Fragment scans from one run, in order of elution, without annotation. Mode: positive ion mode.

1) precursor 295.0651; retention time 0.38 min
>70%	159.0278
10-30%	110.9728, 132.1026, 133.0318, 133.1006, 136.0569, 137.0453, 141.0165, 152.9682, 153.0813, 155.0765, 166.0858, 169.1014, 177.0625, 177.0837, 184.0740, 184.9164, 190.9605, 223.0723, 228.9895, 230.1702, 235.0878, 247.1122, 252.9775, 255.0177, 255.9360, 257.2351, 261.0226, 267.0412, 273.0122, 274.0149, 276.1414, 278.9730, 279.0294, 286.0225
<10%	159.0635

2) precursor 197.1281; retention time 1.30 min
>70%	197.1281
10-30%	110.0638, 139.1582, 143.0899, 153.0635, 154.0710, 155.0701, 155.9774, 156.9571, 167.0253, 169.1348, 175.0369, 176.0325
<10%	97.9716, 112.0391, 115.0490, 124.1062, 127.0881, 127.9861, 128.9504, 136.9673, 141.1345, 142.9758, 144.9937, 152.1089, 152.9781, 157.9623, 172.9576, 173.9918, 175.0632, 181.0792, 195.1199

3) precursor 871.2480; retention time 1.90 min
>70%	351.0188
30-70%	352.0237, 353.0152
10-30%	611.1274, 612.1352, 613.1361
<10%	262.1202, 283.1020, 287.0759, 303.0789, 333.0557, 334.8865, 335.0829, 349.0222, 350.0250, 350.0638, 352.1049, 354.0084, 354.0472, 358.0606, 413.0248, 414.0151, 424.9873, 444.9563, 460.5511, 520.9572, 535.8393, 598.5914, 610.1389, 614.1274, 629.1992, 644.0113, 645.0391, 673.3734, 682.9864, 779.4800

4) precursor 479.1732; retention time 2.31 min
>70%	251.0819
10-30%	147.9795, 225.0363, 375.6572, 392.9740, 451.0276
<10%	199.1445, 220.8986, 231.0368, 242.0730, 250.1213, 252.0820, 253.0774, 254.0760, 255.2466, 255.7168, 288.9381, 295.0522, 299.0504, 305.0998, 310.0572, 329.0555, 332.1819, 364.0967, 371.0940, 387.2379, 405.2447, 411.1767, 434.8711, 440.1474, 477.1688

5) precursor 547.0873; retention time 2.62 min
>70%	318.9948, 337.0058
30-70%	270.9907, 283.0240, 288.9992, 320.9923
10-30%	181.0961, 184.9868, 187.9810, 189.9977, 195.9817, 207.0165, 242.9646, 251.1189, 271.9953, 272.9894, 285.0225, 286.0160, 287.0086, 291.0063, 293.0445, 300.0344, 301.0269, 302.0555, 319.0791, 319.9967, 320.0492, 321.9921, 336.8392, 338.0120, 339.0018, 359.2466, 365.0798, 511.0231, 511.0909, 514.1153

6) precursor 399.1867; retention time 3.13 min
>70%	189.0523
10-30%	93.0014, 115.9613, 149.9885, 155.9726, 159.0060, 191.0266, 211.0301, 211.1407, 212.1416, 229.1630, 245.9311, 251.1158, 254.0127, 268.9387, 271.9527, 283.0720, 305.9825, 309.0497, 311.9503, 329.1709, 337.2334, 356.9940
<10%	129.0070, 185.9505, 216.0858, 233.1259, 234.1290, 246.9188, 255.2276, 270.9930, 351.1918, 356.0700, 360.1779, 373.9678, 394.9429

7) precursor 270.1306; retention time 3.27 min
>70%	211.1430
30-70%	212.1459, 270.1317
10-30%	102.9927, 114.0938, 123.0866, 130.9969, 144.0404, 183.1503, 184.1470, 197.0686, 209.1298, 223.0251, 233.1142, 244.0814, 248.1296, 250.1214, 251.0938, 257.1334, 258.1384
<10%	46.0461, 154.0718, 177.0072, 179.9736, 195.0173, 211.0949, 227.1226, 252.1059, 256.0826, 256.2194, 267.1015

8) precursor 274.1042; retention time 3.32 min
>70%	233.1245
30-70%	251.1351
10-30%	166.0889, 211.1445, 212.1439, 234.1267
<10%	48.0654, 78.0340, 88.9086, 104.9629, 107.0505, 146.0458, 148.0739, 149.0090, 180.0883, 195.0423, 195.1034, 199.1221, 205.1303, 209.0263, 216.9751, 226.0305, 233.1719, 233.9678, 235.1270, 239.1223, 246.0169, 249.1193, 252.1360, 253.9937, 255.1164, 257.2481, 261.0851, 272.0904, 272.2609

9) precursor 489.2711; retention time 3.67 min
>70%	245.1281
30-70%	120.0801
10-30%	121.0835, 246.1318, 472.9836
<10%	130.0749, 136.1104, 151.0518, 154.0750, 172.8742, 181.1248, 217.1339, 221.0790, 229.1525, 230.1584, 243.0235, 244.8864, 244.9237, 247.0531, 247.1320, 249.1101, 250.0397, 265.1025, 267.1076, 270.1168, 274.1074, 327.2155, 327.9783, 337.0801, 374.2332, 375.1913, 391.0928, 412.8351, 449.0584, 487.1031, 489.2771

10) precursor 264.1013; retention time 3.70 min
>70%	264.1021
30-70%	117.0556, 177.0574, 184.1119, 199.0745, 217.0600, 225.0811, 236.9357, 245.1267, 245.2256, 245.8797, 262.1364
10-30%	97.0374, 138.0537, 141.0926, 149.1061, 154.0175, 155.0826, 168.0573, 169.0561, 207.0537, 217.0190, 227.0298, 227.1496, 258.9727

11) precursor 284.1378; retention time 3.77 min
>70%	130.0654, 245.1295
30-70%	264.1019
10-30%	91.0563, 98.0622, 109.0755, 120.0822, 125.0506, 131.0692, 132.0776, 169.1311, 170.0863, 189.0564, 213.0518, 230.1736, 244.9860, 263.0062, 267.1118
<10%	113.0727, 126.0774, 161.8006, 167.0872, 169.0576, 169.0845, 215.1985, 228.0914, 233.2873, 234.0409, 243.0143, 245.8891, 246.1407, 263.1094, 265.1090, 265.2580, 281.1490, 282.1594

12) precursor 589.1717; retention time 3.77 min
>70%	317.0573, 345.0555
30-70%	299.0482, 318.0646
10-30%	141.9913, 144.0190, 221.1174, 245.1319, 269.0333, 271.0553, 302.0764, 316.0646, 328.1224, 339.0283, 344.0575, 346.0533, 346.1476, 347.0561, 347.2209, 363.0546, 525.4590, 555.2510
<10%	267.1033, 290.9217, 299.0781, 300.0551, 315.0531, 319.0686, 319.0934, 326.1126, 343.2100, 349.2018, 351.1174, 542.1484, 547.1493, 561.1766

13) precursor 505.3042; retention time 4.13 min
>70%	229.1522
10-30%	136.0755, 136.0918, 198.9987, 202.9722, 230.1581, 256.9898, 263.2027, 277.1534, 290.1084, 301.1578, 324.1375, 370.1641, 459.9749, 505.3056
<10%	58.9175, 120.0815, 200.0713, 215.1196, 218.0949, 235.1063, 267.8866, 274.0777, 281.0888, 302.1418, 305.0720, 316.8070, 322.0508, 346.4285, 357.2336, 376.1273, 387.2418, 414.1648, 433.1152, 433.2269, 471.1306

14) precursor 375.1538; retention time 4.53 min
>70%	194.0813
30-70%	152.0687
10-30%	124.0743, 134.0679, 195.0826, 216.1208, 334.9265, 373.2131
<10%	117.0706, 148.0738, 153.0790, 155.0281, 161.0806, 177.0045, 181.0258, 184.0606, 187.1180, 191.0486, 209.1268, 234.1076, 254.1108, 268.9320, 274.9406, 287.7296, 309.1722, 314.1342, 323.6509, 326.0837, 326.9745, 327.1003, 331.2561, 347.1540, 353.1426, 357.1377, 369.0596, 373.1378

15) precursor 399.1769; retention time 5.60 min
>70%	399.1756
<10%	107.0833, 115.9603, 116.9631, 130.9992, 132.9929, 137.0954, 154.9786, 155.0875, 173.0728, 175.1475, 204.0327, 209.1124, 213.1475, 219.1089, 224.9171, 236.0521, 262.1235, 262.1557, 264.0419, 269.9338, 279.9734, 291.9905, 311.1362, 313.9406, 316.1104, 321.9367, 325.9904, 351.1246, 356.1562, 356.9857, 363.2665, 366.9928, 377.0107, 383.1688, 391.4702

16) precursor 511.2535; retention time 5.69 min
>70%	227.1168
30-70%	229.1537, 255.1119, 283.1094
10-30%	130.0655, 228.1211, 256.1118, 258.0937, 284.1113, 284.1399, 380.1564, 479.0031
<10%	111.9866, 114.0980, 137.0023, 176.0748, 183.1476, 187.0365, 194.1244, 224.1188, 249.1227, 252.9588, 257.8542, 263.1415, 265.1348, 267.1292, 283.7982, 290.8165, 304.8916, 306.9533, 326.2202, 327.1184, 375.1065, 399.0421, 405.2047, 449.0794

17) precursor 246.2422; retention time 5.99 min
>70%	246.2432
10-30%	244.2056
<10%	103.0552, 124.0950, 136.0733, 149.0916, 155.0802, 167.0615, 170.0993, 170.9039, 191.2300, 198.0912, 202.2225, 207.1309, 208.1392, 228.2316, 242.0267

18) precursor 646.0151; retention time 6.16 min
>70%	644.0080
10-30%	646.0118
<10%	68.9304, 147.0114, 163.1052, 237.8053, 246.9842, 248.0882, 289.1306, 296.9707, 315.1673, 342.2050, 392.1114, 405.9892, 413.1055, 419.0701, 428.2555, 446.1982, 452.0708, 495.1555, 506.2487, 518.1388, 529.1787, 533.2425, 538.7097, 538.8343, 550.9822, 553.1353, 554.9320, 574.2924, 582.2178, 591.9131, 600.9962, 602.8690, 643.3400, 643.9458

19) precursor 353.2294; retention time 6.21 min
>70%	353.2278
10-30%	121.0265, 130.9991
<10%	117.0706, 119.0750, 158.0223, 169.0145, 169.0973, 171.0337, 179.0998, 184.9408, 193.1230, 198.1274, 200.1218, 205.0902, 205.9994, 211.1380, 214.1032, 230.0708, 230.1371, 231.1182, 239.0514, 249.0566, 261.2101, 266.1292, 269.1308, 273.0747, 279.2354, 338.7461, 338.9071, 339.1816, 346.6651, 349.2385, 349.6621, 350.9494, 351.2064

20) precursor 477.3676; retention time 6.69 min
>70%	250.1774
30-70%	251.1781
10-30%	147.0789, 149.0236, 175.0108, 184.0715, 231.0912, 232.0471, 250.2283, 251.1315, 252.1861, 254.1141, 268.1829, 269.1440, 297.0805, 333.9306, 382.4687, 447.2194
<10%	184.0903, 184.9869, 199.1838, 243.0700, 250.7537, 268.9647, 293.2113, 305.1138, 328.7635, 331.1683, 351.1545, 401.0261, 402.9352, 416.2266, 423.1699, 437.9732

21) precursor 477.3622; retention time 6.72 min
>70%	250.1764
10-30%	251.1808, 269.1831, 395.0574, 400.8071
<10%	119.0490, 170.0781, 211.8117, 223.0547, 229.0679, 250.1119, 251.0464, 252.1847, 263.0383, 271.0224, 276.9615, 286.9210, 290.1050, 320.1843, 335.9168, 342.1610, 345.0092, 348.8561, 349.1606, 360.8684, 367.0194, 373.0073, 376.8255, 387.2809, 398.3157, 418.2689, 440.1515, 442.2977, 443.0213, 458.2244, 458.9438

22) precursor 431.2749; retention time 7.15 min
>70%	431.2769
10-30%	107.0833, 119.0859, 143.0520, 192.8911, 202.1178, 271.0944, 348.9527, 358.2751, 414.8083
<10%	135.0779, 140.9981, 160.1158, 239.0362, 246.0885, 257.1460, 278.3095, 279.8167, 287.2039, 291.0097, 306.9846, 315.0227, 315.2037, 321.0741, 332.1203, 332.8561, 334.9084, 353.8864, 360.9024, 361.4086, 374.0484, 378.1502, 380.3568, 413.0450, 413.2470, 424.8604

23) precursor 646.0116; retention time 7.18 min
>70%	644.0104
<10%	148.0787, 161.0176, 216.0566, 269.1316, 271.1075, 295.1034, 297.1216, 346.9023, 403.1626, 415.2619, 423.7999, 429.7214, 443.1385, 447.2446, 468.2701, 493.1143, 516.7554, 531.1333, 534.8828, 539.0653, 540.9869, 553.9493, 568.0171, 575.9564, 588.9717, 589.1551, 600.7870, 603.1182, 611.0477, 616.1885, 618.1440, 624.9285, 639.4877, 641.5806, 643.5861

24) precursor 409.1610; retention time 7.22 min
>70%	409.1632
10-30%	128.9595, 144.8981, 164.9306, 169.0482, 184.0758, 215.7790, 218.8706, 226.0005, 237.1498, 264.2649, 270.9536, 289.0056, 300.0756, 333.0810, 336.0370, 348.9266, 354.0547, 355.1758, 370.9982, 396.9323
<10%	192.0941, 235.0819, 246.1602, 265.2675, 273.1767, 299.1225, 316.8246, 317.1644, 320.8355, 322.8432, 379.0359, 386.9015, 407.2489

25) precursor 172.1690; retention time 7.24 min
>70%	172.1688
10-30%	67.0390, 90.9008, 100.0743, 102.0928, 131.9280, 149.9398, 151.9375
<10%	142.0693, 168.1371

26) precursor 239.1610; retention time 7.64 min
>70%	239.1603
10-30%	127.1151, 166.9792
<10%	109.0962, 111.0399, 113.0937, 151.1055, 167.9284, 177.0362, 186.9226, 193.9278, 213.9172, 233.0807

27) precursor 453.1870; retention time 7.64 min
>70%	239.1604
30-70%	453.1825
10-30%	92.0873, 109.1211, 141.0665, 240.1656, 287.1601, 326.9997, 359.0807, 383.0792, 451.3546
<10%	118.9948, 149.0235, 149.9179, 154.9366, 156.9995, 169.1982, 182.0945, 186.1132, 187.0680, 199.0800, 201.8833, 237.1804, 240.1100, 245.0699, 311.8554, 326.2237, 332.9758, 341.8595, 342.1683, 344.8505, 345.2086, 395.2866, 415.2619, 419.0499, 434.5022

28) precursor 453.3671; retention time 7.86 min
>70%	239.1609
10-30%	109.0962, 117.9930, 127.9480, 142.9402, 153.0175, 159.1163, 163.0951, 180.7825, 187.0708, 188.0845, 199.0729, 206.0737, 210.1899, 237.1437, 239.1038, 240.1665, 245.9046, 257.1684, 265.1833, 286.2110, 291.0775, 328.0790, 349.1272, 353.0680, 359.2541, 369.0902, 378.2507, 392.9189, 397.8081, 438.0979, 451.3473
<10%	211.1895, 224.2021, 326.9745, 421.2501

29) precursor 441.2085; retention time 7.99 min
>70%	441.2090
10-30%	163.0824, 193.1728, 221.0315, 328.9292, 351.1879
<10%	144.8909, 163.1154, 195.0616, 214.0771, 217.0159, 224.9468, 228.8152, 232.9836, 246.8968, 251.1283, 253.9556, 256.2224, 275.8378, 276.0326, 281.2154, 297.1729, 298.1297, 303.2311, 324.2090, 337.1676, 342.2418, 345.0719, 345.9254, 352.1758, 365.0303, 367.0993, 369.0825, 415.3874, 420.2429, 439.1761

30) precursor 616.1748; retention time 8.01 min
>70%	557.1607, 616.1747
30-70%	558.1710
10-30%	498.1457, 559.1459
<10%	164.9280, 213.1677, 259.1645, 269.8749, 352.9148, 368.1512, 379.1636, 418.3258, 426.1971, 451.7075, 470.1214, 470.2723, 472.1493, 475.9666, 483.7874, 495.0583, 526.4296, 533.4078, 541.1486, 541.3336, 543.1528, 557.2220, 557.2572, 558.2739, 561.1588, 568.6946, 581.1392, 596.7399, 614.0437, 614.1879, 614.2654

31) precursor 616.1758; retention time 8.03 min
>70%	616.1750
30-70%	557.1635
10-30%	558.1646, 614.1763
<10%	498.1461, 555.1680, 556.1728, 559.1644

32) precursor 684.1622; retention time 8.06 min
>70%	656.1642
30-70%	657.1739
10-30%	498.1453, 521.1364, 684.1601
<10%	51.9787, 242.0204, 299.0503, 306.2014, 328.0465, 343.2023, 365.1405, 437.1830, 458.0243, 502.1914, 520.1453, 526.2927, 550.2126, 554.2487, 567.1882, 575.1312, 576.1376, 577.1686, 579.1494, 580.1329, 594.1597, 616.1680, 616.1789, 624.0242, 638.1614, 645.3774, 647.1359, 654.1704, 658.1636, 659.1403, 681.1226

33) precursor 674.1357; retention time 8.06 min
>70%	616.1749
30-70%	557.1578, 617.1804, 656.1619, 674.1319
10-30%	330.0622, 437.2016, 439.1886, 498.1494, 521.1376, 531.9902, 549.1594, 568.8273, 579.1434, 587.1238, 588.1035, 614.1789, 618.1833, 633.1713, 657.1711
<10%	155.9651, 370.1564, 389.2040, 415.1768, 416.1737, 499.1490, 545.1467, 572.1271, 580.1572, 595.5701, 602.2299, 616.2457, 618.1093, 631.1103, 658.1696, 667.2079

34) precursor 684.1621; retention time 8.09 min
>70%	656.1691
30-70%	657.1727
10-30%	437.1960, 521.1349, 638.1570
<10%	217.8601, 355.7810, 410.3305, 438.1868, 498.1505, 499.1572, 508.0170, 513.1600, 522.1381, 523.1483, 539.1066, 539.1590, 540.1518, 550.1689, 571.1623, 579.1415, 582.1636, 591.1927, 594.1613, 612.1733, 617.5756, 626.1574, 646.1598, 648.1486, 654.1724, 654.3263, 655.9086, 658.1753, 659.1776, 661.0708, 684.1650

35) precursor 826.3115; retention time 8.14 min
>70%	616.1757
30-70%	617.1771
10-30%	614.1846, 618.1818
<10%	183.8801, 198.9455, 250.1749, 281.0890, 298.3463, 344.7953, 420.1002, 437.1898, 437.2332, 438.1981, 479.7954, 541.5884, 557.1562, 558.1965, 559.1644, 561.1733, 615.6511, 616.0457, 617.2333, 619.2025, 619.2444, 634.1557, 634.1908, 668.6572, 709.1029, 709.6165, 734.0437, 744.0302, 803.8826, 804.0291, 805.9975, 823.0167

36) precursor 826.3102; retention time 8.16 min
>70%	616.1750
30-70%	617.1800
10-30%	557.1626, 614.1799, 618.1813
<10%	184.0782, 197.0630, 202.9553, 417.2818, 437.1972, 469.1611, 487.1646, 488.1698, 513.0703, 523.6970, 558.1495, 566.8903, 582.0461, 598.1833, 614.2264, 617.3044, 619.1727, 633.1699, 634.1889, 636.1616, 643.9848, 657.1876, 661.6183, 664.9921, 690.3209, 708.1873, 716.1019, 730.0637, 754.8101, 788.1902, 806.9401

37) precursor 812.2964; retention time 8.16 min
>70%	616.1770
30-70%	184.0722, 617.1747
10-30%	193.1204, 286.9279, 290.8301, 317.1221, 480.6666, 557.1675, 614.1768, 616.2405, 617.2649, 618.1885, 622.0242, 715.0938, 776.0601
<10%	209.0694, 299.0611, 303.7127, 355.0580, 398.4548, 414.2015, 437.1856, 483.7177, 543.1809, 555.1780, 558.1777, 559.6486, 605.1070, 615.1677, 616.2874, 703.1392, 706.0677, 744.9846, 747.0750, 795.1479

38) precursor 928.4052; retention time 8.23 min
>70%	616.1728
30-70%	617.1764
10-30%	259.1326, 322.7433, 377.0416, 429.2229, 515.3148, 533.8763, 543.1483, 556.1364, 557.1652, 567.1220, 571.1731, 614.1853, 618.0297, 618.1757, 761.0704, 864.0209
<10%	210.9620, 307.1449, 309.1373, 558.5015, 574.1879, 597.1479, 615.2216, 636.1993, 639.1710, 657.2178, 659.1354, 690.1431, 692.1655, 713.0727, 741.7541, 769.8313, 802.0064, 889.0145

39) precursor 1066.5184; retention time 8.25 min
>70%	616.1732
10-30%	614.1699, 617.1740
<10%	184.0687, 299.9207, 320.0847, 397.4276, 398.9071, 524.3292, 526.8768, 548.3260, 557.1541, 584.0518, 608.1520, 613.9059, 615.1807, 615.2217, 615.5866, 616.2656, 618.1808, 621.4548, 622.0601, 634.1837, 635.1800, 657.1516, 657.2128, 658.2068, 674.1432, 678.1358, 685.3367, 688.1080, 718.0818, 773.4703, 788.0168, 879.7512, 1047.1669

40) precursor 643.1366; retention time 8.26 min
>70%	163.0621, 188.0764, 221.0700, 466.9418, 498.1504, 513.1602, 518.2114, 526.1697, 619.8354
30-70%	217.1947, 310.1132, 342.9668, 361.2726, 407.8545, 411.6847, 437.1540, 445.8248, 470.1215, 471.0184, 476.6826, 503.0070, 515.0352, 517.6188, 521.1705, 525.1808, 542.1388, 550.0963, 553.1543, 576.1949, 584.9552, 601.1378, 616.2221, 617.1768, 619.6375, 641.2748, 641.3582

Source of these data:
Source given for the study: mixed oral bacterial isolates
Mass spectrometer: maXis
Preparation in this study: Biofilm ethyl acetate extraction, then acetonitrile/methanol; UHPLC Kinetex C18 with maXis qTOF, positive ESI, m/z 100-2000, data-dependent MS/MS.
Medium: SHI medium with sucrose
Material: biofilm extract
Dataset: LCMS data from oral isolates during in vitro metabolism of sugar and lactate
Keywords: oral bacteria
MassIVE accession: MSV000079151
